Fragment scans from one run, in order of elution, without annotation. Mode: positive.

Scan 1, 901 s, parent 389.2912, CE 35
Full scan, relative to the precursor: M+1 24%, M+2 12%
{"data": {"232.277": 1,"260.138": 62,"302.270": 14,"330.175": 100}}

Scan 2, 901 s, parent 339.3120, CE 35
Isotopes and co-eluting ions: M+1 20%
{"data": {"182.205": 1,"210.213": 53,"252.250": 8,"280.219": 100}}

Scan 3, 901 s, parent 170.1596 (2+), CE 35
{"data": {"58.161": 21,"59.184": 25,"60.176": 14,"112.778": 2,"140.656": 9,"182.204": 3,"210.298": 4,"238.172": 11,"252.213": 100,"253.384": 7,"266.227": 7,"280.255": 35,"281.415": 4,"282.419": 3}}

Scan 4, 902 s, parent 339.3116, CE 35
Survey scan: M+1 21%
{"data": {"182.195": 1,"210.204": 53,"211.215": 6,"252.312": 8,"280.177": 100,"281.245": 14}}

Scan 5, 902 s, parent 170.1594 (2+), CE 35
{"data": {"58.163": 18,"59.215": 26,"60.192": 15,"112.637": 1,"140.657": 10,"182.247": 3,"210.234": 5,"238.244": 11,"252.223": 100,"253.330": 7,"266.230": 6,"280.213": 29,"281.258": 4,"282.344": 3}}

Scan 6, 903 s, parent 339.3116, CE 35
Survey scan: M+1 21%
{"data": {"182.236": 2,"210.222": 54,"211.250": 12,"252.299": 9,"253.308": 3,"280.219": 100,"281.263": 33}}

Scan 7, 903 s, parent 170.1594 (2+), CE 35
{"data": {"58.174": 24,"59.171": 29,"60.193": 17,"112.659": 2,"140.599": 9,"182.198": 4,"210.174": 5,"238.282": 10,"252.195": 100,"253.161": 15,"266.175": 7,"280.226": 30,"281.254": 8,"282.253": 4}}

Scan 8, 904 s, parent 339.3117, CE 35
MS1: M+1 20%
{"data": {"210.225": 55,"211.193": 6,"252.261": 8,"280.267": 100,"281.213": 15}}

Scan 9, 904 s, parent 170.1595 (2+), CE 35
{"data": {"58.162": 20,"59.173": 27,"60.187": 16,"112.683": 2,"140.700": 11,"182.116": 3,"210.286": 6,"238.154": 10,"252.146": 100,"253.282": 8,"266.223": 6,"280.255": 35,"281.120": 5,"282.259": 3}}

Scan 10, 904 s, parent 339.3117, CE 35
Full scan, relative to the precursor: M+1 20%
{"data": {"210.219": 67,"252.281": 8,"253.311": 7,"280.272": 96,"281.266": 100}}

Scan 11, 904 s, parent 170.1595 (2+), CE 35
{"data": {"58.155": 22,"59.168": 29,"60.125": 16,"140.738": 11,"182.105": 2,"210.245": 4,"238.206": 13,"238.960": 2,"252.183": 100,"253.225": 17,"266.277": 7,"280.253": 26,"281.241": 8,"282.281": 4}}

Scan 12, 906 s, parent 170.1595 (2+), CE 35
{"data": {"58.182": 22,"59.149": 32,"60.182": 19,"112.601": 2,"140.746": 11,"182.110": 4,"210.225": 6,"238.256": 13,"252.214": 100,"253.246": 15,"266.367": 7,"280.236": 29,"281.266": 6,"282.276": 3}}

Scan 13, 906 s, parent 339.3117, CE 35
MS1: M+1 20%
{"data": {"182.299": 1,"210.215": 52,"252.348": 8,"280.253": 100}}

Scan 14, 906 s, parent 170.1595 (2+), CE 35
{"data": {"58.165": 21,"59.184": 29,"60.193": 16,"140.810": 16,"182.233": 4,"210.155": 4,"238.171": 13,"239.399": 2,"252.250": 100,"253.317": 15,"266.203": 8,"280.203": 30,"281.227": 8,"282.198": 3}}

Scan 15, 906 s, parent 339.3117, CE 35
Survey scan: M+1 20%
{"data": {"210.259": 54,"211.197": 13,"252.218": 8,"280.287": 100,"281.274": 32}}

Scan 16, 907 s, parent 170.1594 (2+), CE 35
{"data": {"58.162": 22,"59.185": 32,"60.177": 17,"112.767": 4,"140.608": 9,"182.154": 3,"210.212": 4,"238.266": 10,"252.236": 100,"253.275": 17,"266.314": 9,"280.217": 30,"281.279": 8,"282.207": 3}}

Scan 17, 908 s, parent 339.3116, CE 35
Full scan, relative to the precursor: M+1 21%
{"data": {"182.229": 1,"210.198": 48,"252.340": 7,"280.228": 100}}

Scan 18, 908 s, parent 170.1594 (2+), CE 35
{"data": {"58.171": 21,"59.177": 31,"60.171": 16,"112.736": 3,"140.640": 9,"182.151": 2,"210.199": 5,"238.235": 11,"252.194": 100,"253.252": 20,"266.182": 9,"280.233": 35,"281.187": 9,"282.333": 5}}

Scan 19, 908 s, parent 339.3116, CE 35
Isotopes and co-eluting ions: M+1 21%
{"data": {"210.231": 64,"211.238": 20,"252.274": 8,"253.262": 5,"280.247": 100,"281.226": 51}}

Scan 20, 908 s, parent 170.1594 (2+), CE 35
{"data": {"58.186": 22,"59.191": 34,"60.135": 27,"141.121": 15,"211.299": 4,"238.397": 7,"239.237": 8,"252.227": 35,"253.209": 100,"254.273": 11,"267.268": 8,"280.447": 8,"281.302": 42,"282.347": 6}}

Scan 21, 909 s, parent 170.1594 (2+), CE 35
{"data": {"58.155": 28,"59.150": 34,"60.178": 20,"112.668": 2,"140.693": 12,"182.205": 4,"210.193": 5,"238.197": 12,"252.225": 100,"253.176": 19,"266.335": 8,"280.256": 37,"281.199": 8,"282.373": 4}}

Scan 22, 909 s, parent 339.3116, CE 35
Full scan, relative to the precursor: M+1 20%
{"data": {"210.183": 51,"252.311": 8,"280.197": 100}}

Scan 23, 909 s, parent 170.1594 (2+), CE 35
{"data": {"58.210": 21,"59.193": 26,"60.229": 16,"112.628": 3,"140.725": 10,"182.175": 4,"210.180": 5,"238.246": 10,"252.215": 100,"253.268": 13,"266.300": 6,"280.264": 33,"281.301": 8,"282.266": 3}}

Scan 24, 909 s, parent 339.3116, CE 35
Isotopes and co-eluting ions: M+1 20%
{"data": {"210.191": 58,"211.244": 18,"252.298": 9,"280.219": 100,"281.233": 47}}

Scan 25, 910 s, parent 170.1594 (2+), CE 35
{"data": {"58.176": 25,"59.162": 34,"60.168": 24,"113.064": 4,"141.049": 17,"238.384": 7,"239.237": 9,"252.265": 43,"253.253": 100,"254.233": 8,"267.208": 6,"280.193": 8,"281.240": 43,"282.248": 8}}

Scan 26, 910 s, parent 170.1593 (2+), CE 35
{"data": {"58.158": 22,"59.198": 30,"60.229": 20,"112.633": 3,"140.801": 13,"182.261": 3,"210.175": 4,"238.226": 11,"252.219": 100,"253.244": 16,"266.331": 5,"280.242": 29,"281.304": 9,"282.214": 3}}

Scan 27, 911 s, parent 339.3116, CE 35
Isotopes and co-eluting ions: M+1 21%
{"data": {"182.263": 1,"210.167": 52,"252.293": 8,"280.235": 100}}

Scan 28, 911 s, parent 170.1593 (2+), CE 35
{"data": {"58.173": 20,"59.151": 25,"60.171": 16,"112.746": 3,"140.666": 9,"182.290": 3,"210.150": 5,"238.268": 13,"252.255": 100,"253.212": 18,"266.212": 9,"280.222": 31,"281.264": 10,"282.309": 4}}

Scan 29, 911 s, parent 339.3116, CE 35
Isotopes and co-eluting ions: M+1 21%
{"data": {"210.183": 60,"211.219": 28,"252.308": 9,"253.256": 6,"280.229": 100,"281.258": 75}}

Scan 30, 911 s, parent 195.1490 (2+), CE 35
{"data": {"58.179": 9,"59.207": 9,"107.101": 65,"108.044": 3,"126.134": 29,"138.139": 4,"224.205": 53,"225.297": 6,"232.089": 3,"288.218": 100,"289.252": 14,"302.210": 2,"318.311": 5,"330.363": 2}}

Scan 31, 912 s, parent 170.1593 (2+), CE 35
{"data": {"58.181": 22,"59.149": 32,"60.180": 19,"112.763": 3,"140.747": 15,"182.230": 5,"210.232": 5,"238.247": 13,"252.206": 100,"253.245": 17,"266.234": 6,"280.300": 32,"281.290": 7,"282.227": 4}}

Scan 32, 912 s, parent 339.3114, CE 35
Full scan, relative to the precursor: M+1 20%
{"data": {"182.219": 1,"210.225": 50,"280.214": 100}}

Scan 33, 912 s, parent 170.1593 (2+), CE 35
{"data": {"58.146": 23,"59.202": 32,"60.170": 16,"112.797": 2,"140.603": 13,"182.136": 3,"210.290": 4,"238.311": 13,"252.219": 100,"253.261": 16,"266.283": 9,"280.245": 30,"281.314": 8,"282.257": 3}}

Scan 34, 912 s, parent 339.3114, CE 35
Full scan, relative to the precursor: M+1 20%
{"data": {"182.192": 2,"210.221": 55,"211.216": 11,"252.261": 8,"280.234": 100,"281.236": 30}}

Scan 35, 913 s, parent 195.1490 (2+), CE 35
{"data": {"58.173": 10,"59.187": 8,"72.193": 2,"107.082": 67,"108.186": 3,"126.227": 25,"138.104": 3,"224.187": 53,"225.280": 5,"232.198": 2,"288.214": 100,"289.279": 9,"318.287": 6,"330.294": 2}}

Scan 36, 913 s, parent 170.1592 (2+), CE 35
{"data": {"58.162": 22,"59.190": 31,"60.168": 17,"112.740": 3,"140.827": 12,"182.261": 4,"210.280": 4,"238.207": 9,"252.196": 100,"253.282": 17,"254.268": 3,"266.247": 8,"280.285": 36,"281.368": 9}}

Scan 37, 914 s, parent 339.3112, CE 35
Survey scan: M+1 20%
{"data": {"182.257": 1,"210.141": 52,"252.352": 8,"280.202": 100}}

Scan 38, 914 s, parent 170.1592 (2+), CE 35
{"data": {"58.151": 21,"59.183": 29,"60.192": 18,"112.705": 3,"140.728": 10,"182.179": 3,"210.344": 4,"238.204": 11,"252.218": 100,"253.325": 11,"266.218": 8,"280.230": 33,"281.279": 7,"282.298": 3}}

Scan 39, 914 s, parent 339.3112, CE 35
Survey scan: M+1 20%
{"data": {"210.203": 57,"252.308": 8,"253.271": 4,"280.208": 100,"281.246": 50}}

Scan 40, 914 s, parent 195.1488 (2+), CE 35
{"data": {"58.137": 10,"59.235": 8,"107.077": 70,"108.060": 3,"126.230": 29,"138.089": 3,"224.161": 57,"225.080": 3,"232.147": 4,"288.205": 100,"289.253": 10,"318.259": 6,"330.201": 3,"332.277": 2}}

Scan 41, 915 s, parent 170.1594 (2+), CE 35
{"data": {"58.166": 24,"59.169": 32,"60.161": 16,"140.712": 10,"182.192": 4,"210.278": 4,"238.243": 13,"252.206": 100,"253.320": 13,"254.263": 2,"266.361": 7,"280.268": 34,"281.287": 10,"282.271": 3}}

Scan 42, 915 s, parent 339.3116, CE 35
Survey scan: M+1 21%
{"data": {"182.333": 2,"210.202": 52,"252.253": 7,"280.208": 100}}

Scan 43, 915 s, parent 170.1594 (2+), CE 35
{"data": {"58.166": 25,"59.168": 29,"60.171": 18,"140.684": 10,"182.255": 3,"210.236": 5,"238.286": 17,"239.248": 3,"252.193": 100,"253.231": 17,"266.271": 7,"280.275": 32,"281.245": 11,"282.308": 4}}

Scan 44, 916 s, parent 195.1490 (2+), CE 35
{"data": {"58.181": 10,"59.130": 10,"72.169": 2,"107.147": 69,"108.161": 3,"126.135": 29,"224.236": 58,"225.283": 4,"232.250": 2,"288.226": 100,"289.139": 11,"318.292": 6,"330.325": 3,"332.216": 2}}

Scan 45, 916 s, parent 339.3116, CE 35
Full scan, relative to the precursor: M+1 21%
{"data": {"182.158": 1,"210.215": 56,"211.207": 21,"252.232": 8,"253.270": 5,"280.290": 100,"281.285": 53}}

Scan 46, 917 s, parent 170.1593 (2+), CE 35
{"data": {"58.168": 27,"59.164": 29,"60.196": 17,"140.690": 11,"182.142": 3,"210.269": 4,"238.288": 26,"239.329": 3,"252.188": 100,"253.274": 15,"266.259": 6,"280.242": 29,"281.211": 11,"282.320": 4}}

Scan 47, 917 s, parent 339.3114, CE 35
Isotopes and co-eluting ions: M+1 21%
{"data": {"210.219": 47,"252.258": 8,"280.271": 100}}

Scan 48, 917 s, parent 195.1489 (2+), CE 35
{"data": {"58.197": 9,"59.186": 8,"72.094": 2,"107.104": 64,"108.201": 2,"126.111": 22,"137.976": 2,"224.208": 56,"225.224": 3,"232.195": 2,"288.212": 100,"289.251": 8,"318.219": 6,"330.240": 3}}

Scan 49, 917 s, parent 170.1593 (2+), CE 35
{"data": {"58.157": 24,"59.164": 36,"60.203": 16,"140.699": 16,"182.168": 5,"210.214": 3,"238.233": 29,"239.293": 5,"252.222": 100,"253.339": 17,"266.282": 9,"280.246": 30,"281.451": 7,"282.344": 4}}

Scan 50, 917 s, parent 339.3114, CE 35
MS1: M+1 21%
{"data": {"182.208": 1,"210.189": 50,"211.199": 14,"252.303": 8,"253.313": 3,"280.207": 100,"281.239": 46}}

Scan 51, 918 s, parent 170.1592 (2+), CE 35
{"data": {"58.177": 28,"59.157": 41,"60.202": 17,"140.908": 8,"182.115": 3,"210.190": 4,"238.184": 43,"239.282": 7,"252.207": 100,"253.180": 18,"266.197": 8,"268.226": 3,"280.246": 37,"281.306": 9}}

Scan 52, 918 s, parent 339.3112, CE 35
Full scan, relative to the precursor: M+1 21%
{"data": {"210.211": 38,"252.232": 6,"280.220": 100}}

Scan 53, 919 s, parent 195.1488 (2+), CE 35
{"data": {"58.200": 10,"59.154": 8,"72.176": 2,"107.085": 63,"108.230": 3,"126.158": 25,"138.020": 2,"224.225": 52,"225.288": 4,"232.184": 3,"288.230": 100,"289.295": 10,"318.299": 8,"330.250": 2}}

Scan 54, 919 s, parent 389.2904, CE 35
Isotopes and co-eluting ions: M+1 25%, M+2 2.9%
{"data": {"260.288": 1,"302.314": 4,"330.237": 100}}

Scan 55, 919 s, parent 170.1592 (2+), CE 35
{"data": {"58.168": 31,"59.215": 40,"60.185": 17,"140.622": 11,"182.129": 4,"210.182": 5,"238.207": 62,"239.274": 10,"252.227": 100,"253.201": 16,"266.248": 8,"280.223": 31,"281.274": 7,"282.265": 4}}

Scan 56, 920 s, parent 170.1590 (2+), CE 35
{"data": {"58.170": 33,"59.158": 43,"60.210": 19,"140.719": 10,"210.328": 6,"238.203": 90,"239.333": 17,"252.190": 100,"253.330": 15,"266.294": 8,"268.323": 2,"280.259": 33,"281.215": 9,"282.269": 4}}

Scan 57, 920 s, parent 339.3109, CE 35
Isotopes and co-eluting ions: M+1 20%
{"data": {"210.212": 31,"252.228": 6,"280.234": 100}}

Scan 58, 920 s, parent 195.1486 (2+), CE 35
{"data": {"58.202": 9,"59.243": 9,"107.075": 67,"108.136": 3,"126.143": 26,"138.149": 2,"217.217": 2,"224.193": 60,"225.270": 4,"232.184": 3,"288.203": 100,"289.233": 9,"318.294": 6,"330.229": 2}}

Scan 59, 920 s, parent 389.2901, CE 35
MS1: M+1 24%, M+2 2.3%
{"data": {"260.235": 1,"302.264": 4,"330.235": 100}}

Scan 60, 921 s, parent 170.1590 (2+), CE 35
{"data": {"58.159": 32,"59.144": 41,"60.177": 17,"140.635": 12,"182.163": 3,"210.278": 5,"238.210": 100,"239.295": 14,"252.159": 76,"253.258": 12,"266.294": 5,"280.242": 30,"281.328": 8,"282.362": 4}}

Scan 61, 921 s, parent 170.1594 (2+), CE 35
{"data": {"58.181": 29,"59.175": 40,"60.269": 13,"140.872": 10,"182.107": 3,"210.262": 4,"238.215": 100,"239.221": 15,"252.225": 59,"253.209": 9,"266.338": 6,"280.228": 22,"281.197": 6,"282.342": 4}}

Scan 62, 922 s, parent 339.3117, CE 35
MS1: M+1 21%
{"data": {"210.190": 22,"252.348": 4,"280.206": 100}}

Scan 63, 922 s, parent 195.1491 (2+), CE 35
{"data": {"58.121": 10,"59.190": 11,"107.054": 67,"108.121": 3,"126.155": 23,"138.132": 3,"217.209": 2,"224.234": 54,"225.293": 6,"232.299": 2,"288.208": 100,"289.278": 12,"318.290": 7,"330.289": 3}}

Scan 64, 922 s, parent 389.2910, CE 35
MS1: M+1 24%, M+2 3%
{"data": {"260.182": 1,"302.295": 4,"330.253": 100}}

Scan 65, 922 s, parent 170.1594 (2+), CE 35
{"data": {"58.115": 27,"59.151": 37,"60.193": 9,"140.644": 7,"182.225": 2,"210.217": 3,"238.165": 100,"239.325": 16,"252.186": 44,"253.209": 8,"266.274": 3,"268.262": 3,"280.253": 16,"281.246": 5}}

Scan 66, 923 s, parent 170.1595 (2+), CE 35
{"data": {"58.173": 24,"59.180": 26,"60.174": 8,"89.152": 2,"140.845": 3,"210.221": 2,"238.210": 100,"239.235": 15,"252.166": 26,"253.313": 5,"266.164": 3,"280.260": 10,"281.246": 3,"282.394": 2}}

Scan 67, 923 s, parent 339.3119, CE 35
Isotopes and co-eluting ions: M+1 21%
{"data": {"210.194": 14,"252.369": 3,"280.253": 100}}

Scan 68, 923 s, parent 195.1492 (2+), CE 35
{"data": {"58.201": 9,"59.183": 8,"72.128": 3,"107.100": 64,"108.134": 2,"126.143": 25,"138.156": 4,"224.163": 55,"225.238": 5,"232.191": 3,"288.188": 100,"289.238": 10,"318.240": 8,"330.133": 3}}

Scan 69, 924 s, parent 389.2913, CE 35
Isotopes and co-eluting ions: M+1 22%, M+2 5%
{"data": {"260.212": 1,"302.309": 4,"330.226": 100}}

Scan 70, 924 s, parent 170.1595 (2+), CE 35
{"data": {"58.159": 19,"59.142": 26,"60.174": 5,"140.731": 3,"182.243": 2,"210.194": 1,"238.231": 100,"239.286": 14,"252.209": 19,"253.238": 3,"266.158": 1,"280.265": 8,"281.183": 2,"282.283": 2}}

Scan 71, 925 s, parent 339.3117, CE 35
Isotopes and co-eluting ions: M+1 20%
{"data": {"210.183": 11,"211.201": 1,"252.265": 3,"280.222": 100,"281.218": 16}}

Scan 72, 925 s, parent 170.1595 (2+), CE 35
{"data": {"58.192": 18,"59.154": 22,"60.234": 3,"140.657": 3,"238.184": 100,"239.262": 6,"252.201": 18,"266.228": 2,"268.307": 1,"280.220": 7,"282.372": 1}}

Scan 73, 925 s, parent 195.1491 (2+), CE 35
{"data": {"58.160": 10,"59.249": 9,"72.218": 2,"107.117": 69,"126.145": 27,"138.151": 9,"177.191": 2,"217.261": 2,"224.170": 57,"225.288": 4,"288.195": 100,"289.264": 10,"318.243": 8,"330.260": 3}}

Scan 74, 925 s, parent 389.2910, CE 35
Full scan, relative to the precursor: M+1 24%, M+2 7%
{"data": {"260.197": 2,"302.219": 4,"330.186": 100}}

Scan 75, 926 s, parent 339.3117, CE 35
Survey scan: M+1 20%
{"data": {"210.253": 11,"211.185": 3,"252.292": 3,"253.251": 1,"280.226": 100,"281.215": 43}}

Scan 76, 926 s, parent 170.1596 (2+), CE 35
{"data": {"58.142": 19,"59.161": 25,"60.181": 5,"72.058": 1,"89.209": 2,"140.745": 2,"150.164": 1,"238.174": 100,"239.233": 16,"252.159": 12,"253.302": 3,"280.238": 6,"281.272": 2,"282.385": 2}}

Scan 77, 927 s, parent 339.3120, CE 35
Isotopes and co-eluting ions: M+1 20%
{"data": {"210.161": 7,"252.378": 3,"280.183": 100}}

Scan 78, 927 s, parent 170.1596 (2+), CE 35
{"data": {"58.172": 18,"59.145": 23,"60.227": 3,"140.777": 2,"182.287": 2,"238.217": 100,"239.296": 15,"252.220": 11,"253.216": 2,"266.205": 1,"268.219": 1,"280.193": 6,"281.233": 2,"282.284": 1}}

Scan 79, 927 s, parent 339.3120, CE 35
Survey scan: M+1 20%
{"data": {"210.207": 10,"211.225": 3,"252.254": 3,"280.288": 100,"281.230": 33}}

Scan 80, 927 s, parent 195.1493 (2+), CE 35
{"data": {"58.189": 10,"59.171": 8,"89.151": 4,"107.101": 69,"126.122": 26,"133.237": 4,"138.110": 15,"177.090": 5,"224.194": 57,"225.170": 3,"288.148": 100,"289.211": 9,"318.286": 5,"330.309": 3}}

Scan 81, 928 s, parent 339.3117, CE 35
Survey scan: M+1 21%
{"data": {"210.208": 10,"252.283": 3,"280.255": 100,"281.192": 17}}

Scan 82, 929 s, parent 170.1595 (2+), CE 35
{"data": {"58.162": 18,"59.176": 21,"60.179": 3,"140.629": 2,"238.195": 100,"239.320": 5,"252.198": 12,"268.366": 2,"280.237": 5,"281.175": 1,"282.298": 2}}

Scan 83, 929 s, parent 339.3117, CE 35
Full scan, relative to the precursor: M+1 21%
{"data": {"182.205": 1,"210.226": 11,"211.201": 4,"252.310": 3,"280.266": 100,"281.254": 47}}

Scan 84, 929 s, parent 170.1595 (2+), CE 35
{"data": {"58.206": 20,"59.185": 21,"60.160": 4,"140.694": 3,"150.104": 2,"238.200": 100,"239.218": 14,"252.190": 14,"253.272": 2,"268.365": 2,"280.219": 6,"281.236": 2,"282.333": 1}}

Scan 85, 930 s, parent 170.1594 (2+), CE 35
{"data": {"58.166": 22,"59.161": 24,"60.159": 5,"72.186": 2,"89.134": 7,"140.786": 3,"238.168": 100,"239.202": 16,"252.166": 17,"253.213": 2,"268.250": 1,"280.265": 6,"281.215": 1,"282.336": 2}}

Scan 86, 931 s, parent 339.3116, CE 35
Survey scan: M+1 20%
{"data": {"210.217": 10,"252.260": 3,"280.218": 100}}

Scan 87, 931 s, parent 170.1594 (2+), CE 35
{"data": {"58.160": 17,"59.153": 25,"60.194": 4,"140.744": 2,"182.278": 1,"238.179": 100,"239.321": 15,"252.187": 18,"253.302": 2,"266.313": 1,"268.379": 1,"280.211": 6,"281.285": 2,"282.387": 1}}

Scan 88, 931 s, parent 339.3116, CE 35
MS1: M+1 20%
{"data": {"210.268": 15,"211.200": 5,"252.276": 4,"253.284": 2,"280.234": 100,"281.271": 76}}

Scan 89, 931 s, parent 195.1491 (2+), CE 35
{"data": {"58.180": 10,"59.189": 8,"89.072": 11,"107.101": 74,"126.210": 24,"133.107": 12,"138.078": 60,"153.088": 15,"177.118": 12,"224.177": 52,"288.155": 100,"289.267": 10,"302.281": 8,"318.329": 5}}

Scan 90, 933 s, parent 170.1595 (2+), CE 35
{"data": {"58.172": 23,"59.179": 27,"60.219": 7,"72.203": 2,"89.130": 12,"140.711": 4,"238.217": 100,"239.190": 15,"252.179": 24,"253.244": 4,"266.284": 2,"280.227": 10,"281.204": 3,"282.303": 2}}

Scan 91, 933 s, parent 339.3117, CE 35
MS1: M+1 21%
{"data": {"210.213": 12,"252.277": 3,"280.236": 100}}

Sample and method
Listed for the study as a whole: Physcomitrium patens, blank sample
Mass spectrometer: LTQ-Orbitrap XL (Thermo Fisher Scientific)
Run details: organism: Physcomitrium patens; strain: Gransden; tissue: gametophore; treatment: 18O treatment
Dataset: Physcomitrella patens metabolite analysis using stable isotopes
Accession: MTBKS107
